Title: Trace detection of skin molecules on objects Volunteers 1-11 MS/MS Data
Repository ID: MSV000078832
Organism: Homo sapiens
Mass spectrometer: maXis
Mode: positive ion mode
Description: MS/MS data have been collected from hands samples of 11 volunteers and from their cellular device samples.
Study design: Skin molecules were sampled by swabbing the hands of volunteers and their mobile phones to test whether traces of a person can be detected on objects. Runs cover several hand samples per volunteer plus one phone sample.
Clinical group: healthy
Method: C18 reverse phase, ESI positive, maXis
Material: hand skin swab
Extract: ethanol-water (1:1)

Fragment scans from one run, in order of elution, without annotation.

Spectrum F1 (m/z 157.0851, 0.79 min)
157.0832, int 100 | 153.0362, int 21 | 147.0145, int 20 | 144.9695, int 20 | 143.9870, int 17 | 142.9868, int 28 | 135.0401, int 29 | 134.9754, int 26 | 133.9765, int 41 | 127.9974, int 15 | 125.9647, int 20 | 125.0000, int 17 | 124.9778, int 26 | 106.9942, int 19

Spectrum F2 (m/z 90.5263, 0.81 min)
88.0536, int 8 | 88.0215, int 100 | 80.0120, int 35 | 79.0161, int 37 | 78.9587, int 32

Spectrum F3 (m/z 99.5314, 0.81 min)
97.0280, int 56 | 88.9949, int 33 | 88.0237, int 100

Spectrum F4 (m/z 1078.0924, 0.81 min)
1068.6268, int 7 | 1028.9651, int 7 | 1011.7484, int 9 | 943.9616, int 9 | 899.9767, int 13 | 883.8150, int 9 | 851.8031, int 14 | 819.3453, int 8 | 696.6899, int 8 | 580.7443, int 10 | 158.0828, int 24 | 157.0842, int 100 | 157.0480, int 10 | 154.0973, int 14

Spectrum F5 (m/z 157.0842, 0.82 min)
157.0840, int 100 | 153.9577, int 18 | 142.9911, int 35 | 140.9626, int 12 | 134.9754, int 16 | 134.9454, int 16 | 134.0251, int 13 | 133.9788, int 22 | 128.9487, int 7 | 124.9778, int 8 | 122.1062, int 12 | 113.9485, int 12

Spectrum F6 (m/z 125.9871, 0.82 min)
125.9848, int 30 | 124.0302, int 34 | 116.0322, int 15 | 100.0744, int 21 | 97.9884, int 58 | 96.9908, int 25 | 96.1016, int 9 | 84.9597, int 100

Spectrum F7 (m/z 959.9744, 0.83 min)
959.9702, int 100 | 943.9980, int 21 | 887.8992, int 17 | 862.1198, int 22 | 853.5045, int 19 | 839.4435, int 13 | 818.1556, int 31 | 811.3093, int 23 | 804.3619, int 30 | 784.7964, int 13 | 486.8122, int 21 | 201.7795, int 4

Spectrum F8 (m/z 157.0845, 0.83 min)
157.0824, int 100 | 146.9542, int 15 | 124.9755, int 37 | 117.0241, int 18 | 107.0007, int 27 | 99.0801, int 20 | 88.9292, int 15

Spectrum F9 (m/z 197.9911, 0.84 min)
197.9928, int 32 | 176.9714, int 32 | 174.9756, int 100 | 168.0797, int 38 | 162.9369, int 36 | 161.1343, int 36 | 159.9902, int 29 | 158.0290, int 34 | 157.9584, int 28 | 139.0727, int 25 | 135.9406, int 27 | 128.9668, int 27 | 89.0136, int 31 | 84.9571, int 26

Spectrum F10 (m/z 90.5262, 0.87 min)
88.0211, int 100 | 81.0185, int 6 | 79.0178, int 12

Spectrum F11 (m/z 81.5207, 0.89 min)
79.0164, int 100

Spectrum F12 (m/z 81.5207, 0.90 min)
79.0191, int 100

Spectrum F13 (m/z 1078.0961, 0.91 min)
998.7714, int 15 | 983.7369, int 10 | 983.6496, int 15 | 966.7623, int 11 | 906.3127, int 17 | 886.2412, int 15 | 733.3079, int 16 | 685.6523, int 9 | 574.8451, int 15 | 267.0725, int 11 | 159.0859, int 11 | 157.0815, int 100 | 154.0911, int 31 | 115.9659, int 11

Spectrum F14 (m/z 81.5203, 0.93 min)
79.0825, int 13 | 79.0183, int 100

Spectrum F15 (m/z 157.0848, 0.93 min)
157.0812, int 100 | 142.9864, int 48 | 138.9486, int 35 | 133.9820, int 62 | 128.1123, int 32 | 125.0001, int 26 | 106.9858, int 29

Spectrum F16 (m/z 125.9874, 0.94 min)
125.9848, int 96 | 123.8642, int 32 | 115.9980, int 72 | 112.0311, int 49 | 112.0059, int 21 | 106.9905, int 75 | 98.0101, int 83 | 93.9824, int 100 | 86.0643, int 96 | 85.9592, int 89 | 84.9562, int 79

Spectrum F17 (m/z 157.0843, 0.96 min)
157.0842, int 100 | 143.9894, int 15 | 142.9848, int 28 | 133.9785, int 54 | 128.9483, int 19 | 118.0073, int 26

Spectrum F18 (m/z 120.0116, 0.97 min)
120.0129, int 100 | 102.0117, int 20 | 97.9943, int 16 | 97.0359, int 22 | 97.0006, int 19 | 89.9242, int 3 | 84.9571, int 19

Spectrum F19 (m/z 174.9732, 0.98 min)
174.9740, int 100 | 163.0639, int 37 | 158.9730, int 27 | 158.0004, int 36 | 156.9594, int 40 | 111.0271, int 36 | 110.0068, int 34 | 106.9967, int 34

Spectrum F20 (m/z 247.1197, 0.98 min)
188.0428, int 32 | 135.0549, int 100 | 114.0548, int 37

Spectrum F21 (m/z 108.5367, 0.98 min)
106.0381, int 43 | 105.0410, int 57 | 103.2751, int 47 | 98.5097, int 100

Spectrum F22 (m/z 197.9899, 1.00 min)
193.9911, int 24 | 192.9820, int 13 | 181.9887, int 30 | 180.9599, int 42 | 176.9781, int 25 | 174.9762, int 100 | 169.0171, int 32 | 158.9600, int 24 | 158.0241, int 28 | 156.9582, int 23 | 156.1123, int 17 | 135.0078, int 30 | 134.9408, int 24 | 134.0344, int 36

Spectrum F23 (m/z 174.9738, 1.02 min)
174.9724, int 100 | 164.9590, int 27 | 157.9591, int 35 | 156.9583, int 43 | 139.1057, int 29 | 138.0474, int 38 | 116.9274, int 38 | 110.9768, int 37

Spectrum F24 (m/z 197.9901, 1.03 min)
195.7708, int 13 | 180.9479, int 25 | 179.9926, int 30 | 176.9874, int 29 | 176.9689, int 36 | 175.9760, int 34 | 174.9709, int 100 | 167.0603, int 53 | 158.0091, int 33 | 156.9615, int 49 | 155.9533, int 25 | 116.9725, int 34 | 84.9645, int 55

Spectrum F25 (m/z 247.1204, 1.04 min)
240.9369, int 31 | 231.1472, int 30 | 217.9371, int 40 | 135.0510, int 100 | 91.0593, int 26

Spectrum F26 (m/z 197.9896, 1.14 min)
194.9866, int 27 | 192.9821, int 32 | 185.0627, int 32 | 176.9713, int 27 | 174.9710, int 100 | 170.0164, int 37 | 158.0089, int 54 | 156.9614, int 56 | 130.0236, int 29 | 128.9509, int 25 | 123.0464, int 23 | 117.8473, int 37 | 105.0307, int 34 | 97.9883, int 28

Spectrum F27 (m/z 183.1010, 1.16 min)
183.0983, int 69 | 166.9548, int 36 | 165.0860, int 45 | 162.0217, int 37 | 162.0040, int 33 | 159.9696, int 100 | 156.1395, int 33 | 142.9578, int 38 | 141.9569, int 86 | 133.9790, int 47 | 125.9870, int 45 | 121.1039, int 47 | 113.9634, int 63 | 97.9726, int 38

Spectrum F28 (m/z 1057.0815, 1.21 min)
946.9951, int 17 | 946.7747, int 12 | 945.9823, int 17 | 945.0037, int 38 | 943.9901, int 100 | 869.9279, int 17 | 843.2109, int 16 | 841.5196, int 14 | 754.6812, int 12 | 726.0013, int 13 | 504.9569, int 12 | 359.0255, int 12 | 136.0705, int 41 | 135.0517, int 12

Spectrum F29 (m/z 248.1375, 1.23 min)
232.0705, int 20 | 226.1341, int 34 | 136.1124, int 29 | 136.0748, int 50 | 136.0521, int 6 | 135.0980, int 25 | 135.0529, int 100 | 129.9490, int 26 | 114.1100, int 25

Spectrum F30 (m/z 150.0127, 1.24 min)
150.0115, int 100 | 146.0275, int 29 | 132.0013, int 64 | 128.0222, int 29 | 127.0138, int 40 | 122.0228, int 38 | 91.1201, int 50 | 90.9835, int 32

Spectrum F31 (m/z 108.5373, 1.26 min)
98.5144, int 100 | 97.5341, int 26 | 97.0319, int 43 | 89.5134, int 49 | 88.5189, int 33 | 86.0292, int 34

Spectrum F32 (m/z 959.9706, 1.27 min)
959.9633, int 100 | 949.4259, int 17 | 895.6617, int 15 | 863.5276, int 21 | 849.8825, int 19 | 837.4508, int 32 | 820.6378, int 13 | 800.7109, int 16 | 713.6640, int 27 | 686.7823, int 13 | 542.8206, int 17 | 517.1228, int 21 | 462.6938, int 18 | 384.7766, int 23

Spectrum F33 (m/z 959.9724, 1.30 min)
959.9685, int 100 | 957.9832, int 16 | 879.2985, int 24 | 873.4519, int 25 | 847.9483, int 19 | 816.1839, int 27 | 770.7258, int 23 | 753.0164, int 24 | 745.6339, int 27 | 678.7542, int 21 | 603.3287, int 20 | 591.8402, int 36 | 518.0375, int 18 | 183.0959, int 18

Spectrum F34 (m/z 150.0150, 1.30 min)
150.0140, int 27 | 147.0340, int 21 | 146.0324, int 28 | 132.0038, int 100 | 128.0178, int 15 | 122.0228, int 23 | 110.0110, int 20 | 99.0050, int 26 | 84.9645, int 27

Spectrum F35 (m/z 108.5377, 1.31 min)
106.0320, int 30 | 98.5140, int 100

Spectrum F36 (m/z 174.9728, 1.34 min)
174.9734, int 100 | 158.9682, int 39 | 158.0193, int 29 | 157.9998, int 41 | 157.9618, int 34 | 156.9640, int 44 | 136.0757, int 35 | 135.0519, int 41 | 134.9941, int 49 | 128.9489, int 30 | 116.9791, int 43 | 114.0889, int 44 | 106.9927, int 26

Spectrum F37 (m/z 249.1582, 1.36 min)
234.9455, int 10 | 219.1044, int 16 | 214.9235, int 21 | 209.0884, int 16 | 191.0418, int 27 | 189.0451, int 2 | 182.0021, int 14 | 154.0812, int 12 | 137.0770, int 20 | 136.0739, int 100 | 135.0527, int 22

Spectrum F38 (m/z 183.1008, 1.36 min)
183.0992, int 100 | 172.0950, int 29 | 164.1451, int 19 | 162.0041, int 20 | 161.9766, int 38 | 159.9699, int 55 | 143.9995, int 28 | 142.9888, int 31 | 142.9626, int 24 | 141.9595, int 44 | 139.0658, int 27 | 133.9791, int 59 | 113.9613, int 27 | 97.9727, int 21

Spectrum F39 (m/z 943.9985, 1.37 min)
943.9968, int 100 | 928.7349, int 9 | 873.0867, int 14 | 832.8474, int 22 | 795.2839, int 12 | 760.2425, int 23 | 751.6573, int 17 | 723.7522, int 27 | 701.3225, int 27 | 688.6917, int 14 | 672.4828, int 17 | 566.8523, int 22 | 456.8218, int 30

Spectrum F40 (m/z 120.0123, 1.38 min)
120.0111, int 100 | 109.0264, int 27 | 97.9943, int 27 | 78.9817, int 20

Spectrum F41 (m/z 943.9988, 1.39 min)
943.9854, int 100 | 939.1403, int 8 | 938.5613, int 13 | 871.2598, int 10 | 838.0439, int 9 | 823.9230, int 7 | 812.1481, int 12 | 806.8289, int 12 | 753.6159, int 14 | 735.8086, int 11 | 706.6998, int 14 | 679.7693, int 14 | 601.7316, int 12 | 245.1101, int 18

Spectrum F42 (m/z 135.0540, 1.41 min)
135.0528, int 100 | 131.1579, int 6 | 125.0023, int 9 | 124.9689, int 9 | 124.0501, int 7 | 123.0024, int 9 | 119.9620, int 6 | 115.0467, int 10 | 113.0312, int 11 | 98.9120, int 10 | 98.0219, int 8 | 89.0662, int 9 | 76.9708, int 5

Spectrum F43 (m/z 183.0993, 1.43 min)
183.1001, int 83 | 167.0140, int 42 | 163.9643, int 49 | 162.0167, int 28 | 159.9697, int 69 | 141.9598, int 100 | 139.9020, int 45 | 136.1565, int 28 | 125.0023, int 24 | 115.9594, int 34 | 113.9656, int 34 | 97.9694, int 34 | 95.0885, int 42 | 84.9993, int 36

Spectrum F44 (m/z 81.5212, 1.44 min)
79.0164, int 100

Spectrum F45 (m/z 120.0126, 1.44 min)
120.0133, int 100 | 97.5283, int 20 | 88.0220, int 22 | 85.9888, int 18

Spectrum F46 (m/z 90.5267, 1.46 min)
88.5190, int 27 | 88.0242, int 100 | 79.5200, int 28 | 79.0200, int 44

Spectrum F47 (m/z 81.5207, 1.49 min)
79.5182, int 100 | 79.0180, int 91

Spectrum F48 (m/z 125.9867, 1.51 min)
124.0469, int 33 | 121.0010, int 64 | 120.9791, int 45 | 115.0167, int 49 | 108.9973, int 31 | 94.8675, int 29 | 84.9614, int 100 | 79.0170, int 41

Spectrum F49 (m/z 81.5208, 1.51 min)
79.9568, int 23 | 79.0178, int 100 | 77.8001, int 28

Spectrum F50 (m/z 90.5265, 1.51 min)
88.7155, int 6 | 88.3917, int 12 | 88.0247, int 100 | 85.5190, int 16 | 79.4295, int 8 | 79.0176, int 78

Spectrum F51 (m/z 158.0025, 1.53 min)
158.0021, int 100 | 155.0553, int 37 | 147.9637, int 35 | 142.9839, int 45 | 142.9530, int 35 | 135.8316, int 48 | 133.9841, int 56 | 124.9755, int 62 | 121.0251, int 48 | 116.9746, int 26 | 115.9700, int 42 | 114.0122, int 32 | 106.9945, int 47 | 96.9946, int 44

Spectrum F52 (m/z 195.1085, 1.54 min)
176.9846, int 19 | 173.9890, int 26 | 158.9804, int 23 | 154.0885, int 28 | 153.0853, int 34 | 137.0746, int 24 | 136.0722, int 100 | 136.0519, int 16 | 135.1256, int 13 | 135.0546, int 26 | 134.9430, int 27 | 115.9957, int 20 | 97.9922, int 30 | 97.1004, int 20

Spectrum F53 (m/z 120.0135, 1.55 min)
102.0096, int 75 | 97.0279, int 100 | 84.9571, int 71

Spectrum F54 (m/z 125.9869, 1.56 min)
115.0403, int 95 | 110.0235, int 100 | 102.9721, int 69 | 84.9617, int 79

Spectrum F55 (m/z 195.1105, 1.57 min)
158.9630, int 19 | 136.0745, int 100 | 135.0525, int 29 | 110.8763, int 44

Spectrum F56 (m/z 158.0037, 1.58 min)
157.9999, int 72 | 142.9802, int 100 | 141.0925, int 49 | 139.0517, int 50 | 137.0723, int 51 | 135.9407, int 32 | 134.9408, int 29 | 133.9775, int 65 | 130.0124, int 38 | 124.9755, int 52 | 116.9768, int 47 | 115.9722, int 41 | 113.1073, int 46 | 106.9957, int 34

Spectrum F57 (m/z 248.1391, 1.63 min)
213.9187, int 25 | 186.9834, int 38 | 184.9627, int 20 | 180.9518, int 25 | 136.0741, int 13 | 135.0517, int 100

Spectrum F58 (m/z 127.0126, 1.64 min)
125.0289, int 100 | 124.0404, int 84 | 114.9699, int 68 | 114.0399, int 31 | 85.9721, int 71 | 84.9583, int 60 | 76.0141, int 85

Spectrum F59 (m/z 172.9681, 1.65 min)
172.9700, int 36 | 162.9674, int 45 | 162.0015, int 28 | 156.9582, int 37 | 156.0451, int 36 | 150.0170, int 100 | 132.0063, int 38 | 125.9825, int 26 | 113.0734, int 32

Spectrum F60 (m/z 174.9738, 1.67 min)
174.9738, int 100 | 158.9629, int 38 | 158.0215, int 71 | 157.9990, int 39 | 156.9644, int 35 | 140.9554, int 40 | 136.0751, int 52 | 135.0493, int 32 | 129.0458, int 61 | 126.9554, int 26 | 103.0548, int 35 | 93.9920, int 18

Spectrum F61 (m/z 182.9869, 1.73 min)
178.9882, int 36 | 173.9473, int 35 | 172.9704, int 47 | 166.9550, int 34 | 159.9689, int 38 | 146.9592, int 35 | 146.9375, int 30 | 143.9657, int 34 | 141.9541, int 37 | 133.9838, int 43 | 116.0067, int 35 | 112.9594, int 47 | 97.9688, int 100 | 84.8656, int 43

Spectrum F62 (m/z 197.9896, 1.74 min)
192.9841, int 18 | 180.9545, int 16 | 179.9953, int 30 | 179.9740, int 21 | 176.9726, int 43 | 176.0125, int 23 | 175.9650, int 21 | 174.9716, int 100 | 158.9656, int 63 | 156.9665, int 44 | 155.8813, int 12 | 152.9551, int 29 | 106.9926, int 31 | 84.9595, int 28

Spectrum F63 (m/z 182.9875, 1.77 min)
180.0645, int 47 | 165.0764, int 48 | 163.9591, int 49 | 160.9900, int 45 | 159.9677, int 85 | 143.9607, int 34 | 141.9774, int 48 | 141.9558, int 100 | 139.1267, int 41 | 133.9797, int 57 | 115.9765, int 90 | 113.9782, int 44 | 111.0836, int 38 | 101.9494, int 41

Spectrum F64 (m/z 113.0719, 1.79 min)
113.0715, int 79 | 104.9349, int 30 | 86.0608, int 100

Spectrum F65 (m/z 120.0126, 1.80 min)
120.0121, int 100 | 115.0039, int 36 | 101.9493, int 48 | 97.0044, int 18 | 78.9829, int 50

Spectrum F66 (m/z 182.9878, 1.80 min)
182.9906, int 41 | 178.9958, int 28 | 159.9695, int 100 | 144.0107, int 37 | 142.9886, int 38 | 142.9720, int 10 | 141.9592, int 38 | 133.9777, int 50 | 125.9869, int 47 | 116.9423, int 32 | 101.9955, int 39 | 101.9493, int 41 | 92.9632, int 32 | 84.9570, int 40

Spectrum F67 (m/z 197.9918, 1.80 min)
193.9770, int 42 | 187.1409, int 52 | 179.0437, int 34 | 179.0011, int 36 | 175.9753, int 48 | 174.9735, int 100 | 173.9758, int 29 | 158.9590, int 40 | 157.1002, int 10 | 156.9594, int 86 | 138.9484, int 41 | 134.9429, int 32 | 128.9440, int 32

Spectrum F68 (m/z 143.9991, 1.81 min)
143.9965, int 88 | 133.9769, int 33 | 133.0115, int 72 | 126.0048, int 20 | 125.9869, int 77 | 124.9777, int 70 | 122.0190, int 61 | 112.0289, int 81 | 107.0439, int 56 | 104.0039, int 100 | 101.9534, int 92 | 84.9606, int 94

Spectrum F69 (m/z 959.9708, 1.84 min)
959.9664, int 100 | 958.0099, int 16 | 941.4698, int 14 | 845.8229, int 13 | 842.4945, int 18 | 832.7551, int 14 | 827.0085, int 18 | 825.3449, int 18 | 790.6798, int 18 | 790.6351, int 15 | 682.8737, int 14 | 570.7891, int 17 | 484.7169, int 23 | 435.8435, int 15

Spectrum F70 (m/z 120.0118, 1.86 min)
120.0116, int 100 | 116.9832, int 35 | 102.9660, int 22 | 75.1530, int 33

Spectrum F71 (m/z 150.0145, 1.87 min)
132.0027, int 52 | 131.9265, int 61 | 129.0210, int 64 | 127.0563, int 9 | 127.0159, int 94 | 126.9958, int 52 | 118.9662, int 70 | 118.0072, int 55 | 116.0086, int 100 | 115.0786, int 9 | 110.0098, int 70 | 104.0100, int 53 | 91.1238, int 20 | 90.9777, int 53

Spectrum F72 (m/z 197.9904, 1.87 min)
179.9978, int 19 | 177.0031, int 31 | 175.9753, int 20 | 174.9738, int 100 | 166.1129, int 25 | 159.1134, int 13 | 158.9729, int 27 | 156.9614, int 24 | 154.9934, int 23 | 132.9680, int 10 | 131.0553, int 24 | 128.9690, int 24 | 128.9487, int 23 | 106.9925, int 46

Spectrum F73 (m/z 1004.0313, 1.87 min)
946.1255, int 16 | 945.0675, int 18 | 944.9889, int 21 | 944.0630, int 24 | 943.9866, int 100 | 941.4209, int 12 | 927.2197, int 12 | 851.6344, int 12 | 845.4412, int 29 | 825.9221, int 16 | 755.5770, int 17 | 634.8428, int 18 | 541.7506, int 12 | 84.9131, int 18

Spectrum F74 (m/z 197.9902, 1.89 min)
176.9740, int 59 | 174.9709, int 100 | 169.7935, int 82 | 158.0289, int 38 | 158.0114, int 59 | 157.9589, int 60 | 130.9642, int 54 | 125.0066, int 66 | 111.0438, int 32 | 84.9626, int 100

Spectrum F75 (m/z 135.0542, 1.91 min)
135.0536, int 100 | 126.9554, int 15 | 124.9688, int 9 | 123.0133, int 10 | 97.9922, int 14 | 81.0883, int 4 | 76.9324, int 12

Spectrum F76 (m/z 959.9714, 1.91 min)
959.9852, int 100 | 944.2543, int 23 | 883.8203, int 41 | 856.5515, int 27 | 851.8896, int 31 | 790.0981, int 36 | 786.7306, int 43 | 755.8065, int 24 | 719.3335, int 21 | 687.0272, int 13 | 602.0436, int 28 | 515.8480, int 21 | 451.4810, int 34 | 283.3499, int 5

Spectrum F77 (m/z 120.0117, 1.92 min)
120.0118, int 100 | 91.0536, int 40 | 78.9869, int 24

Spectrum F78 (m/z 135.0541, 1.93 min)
135.0514, int 100 | 132.0089, int 13 | 126.0407, int 11 | 124.9801, int 10

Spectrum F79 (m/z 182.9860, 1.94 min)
178.9801, int 43 | 177.9784, int 33 | 172.0637, int 40 | 160.9818, int 34 | 159.9709, int 100 | 148.0582, int 31 | 142.9817, int 42 | 141.9595, int 34 | 141.0335, int 41 | 124.9689, int 46 | 121.1062, int 35 | 114.9538, int 33 | 113.9847, int 34 | 97.9690, int 50

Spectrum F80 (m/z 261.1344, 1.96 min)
259.3066, int 40 | 254.9820, int 84 | 254.9502, int 76 | 253.1750, int 38 | 251.9423, int 20 | 248.8298, int 24 | 244.9330, int 55 | 236.9559, int 76 | 226.9246, int 71 | 223.9652, int 100 | 223.0880, int 84 | 198.9534, int 51

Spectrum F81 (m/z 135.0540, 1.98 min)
135.0531, int 100 | 124.9690, int 11 | 120.9924, int 10 | 113.9614, int 13 | 106.9885, int 5 | 97.9885, int 13

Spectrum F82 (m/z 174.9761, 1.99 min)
169.9908, int 94 | 161.0336, int 100 | 158.0045, int 83 | 157.9617, int 62 | 156.9642, int 76 | 153.8099, int 26 | 152.0194, int 59 | 143.9823, int 53 | 142.0747, int 76 | 134.9732, int 67 | 134.9432, int 64 | 129.0528, int 47 | 117.9361, int 32 | 116.9898, int 68

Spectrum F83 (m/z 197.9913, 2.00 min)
192.9839, int 68 | 180.9492, int 42 | 177.0721, int 45 | 176.9795, int 47 | 176.0547, int 41 | 175.9808, int 40 | 174.9710, int 100 | 160.1136, int 15 | 158.9681, int 52 | 157.9966, int 39 | 156.9597, int 47 | 118.0160, int 46 | 106.9906, int 53 | 84.9645, int 47

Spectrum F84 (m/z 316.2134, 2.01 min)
316.2098, int 100 | 299.9543, int 18 | 296.9137, int 23 | 273.8793, int 18 | 260.9232, int 27 | 253.0008, int 33 | 242.9262, int 22 | 216.1265, int 56 | 211.0660, int 31 | 209.8744, int 26 | 205.0874, int 15 | 203.9212, int 28 | 121.1018, int 19 | 93.0688, int 21

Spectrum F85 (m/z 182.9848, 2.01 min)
171.9985, int 50 | 162.0117, int 23 | 159.9667, int 100 | 143.9978, int 39 | 141.9566, int 77 | 125.9938, int 18 | 123.0487, int 28 | 101.9475, int 24 | 97.9696, int 47 | 88.9330, int 34 | 84.9627, int 31 | 80.8897, int 4

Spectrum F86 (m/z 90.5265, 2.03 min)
88.0387, int 20 | 88.0227, int 100 | 79.0182, int 61 | 78.9482, int 15

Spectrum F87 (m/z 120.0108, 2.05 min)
120.0108, int 100 | 115.0104, int 14 | 99.0346, int 22 | 97.0300, int 22 | 96.9946, int 29 | 90.8943, int 21 | 78.9870, int 22

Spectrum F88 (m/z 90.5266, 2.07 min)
88.0227, int 91 | 85.0525, int 5 | 79.9586, int 18 | 79.0186, int 100

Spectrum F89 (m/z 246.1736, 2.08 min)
246.1707, int 100 | 229.0956, int 23 | 181.0935, int 34 | 153.0657, int 17 | 144.1158, int 25 | 137.0094, int 8 | 136.0728, int 25 | 135.0490, int 52 | 85.0304, int 32

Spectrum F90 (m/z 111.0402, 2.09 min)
106.0339, int 44 | 99.0108, int 55 | 97.0244, int 50 | 88.0219, int 50 | 88.0013, int 31 | 87.0004, int 42 | 83.0486, int 26 | 79.0164, int 100 | 78.0002, int 41

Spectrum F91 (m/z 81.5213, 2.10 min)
79.8074, int 20 | 79.5198, int 27 | 79.0170, int 100
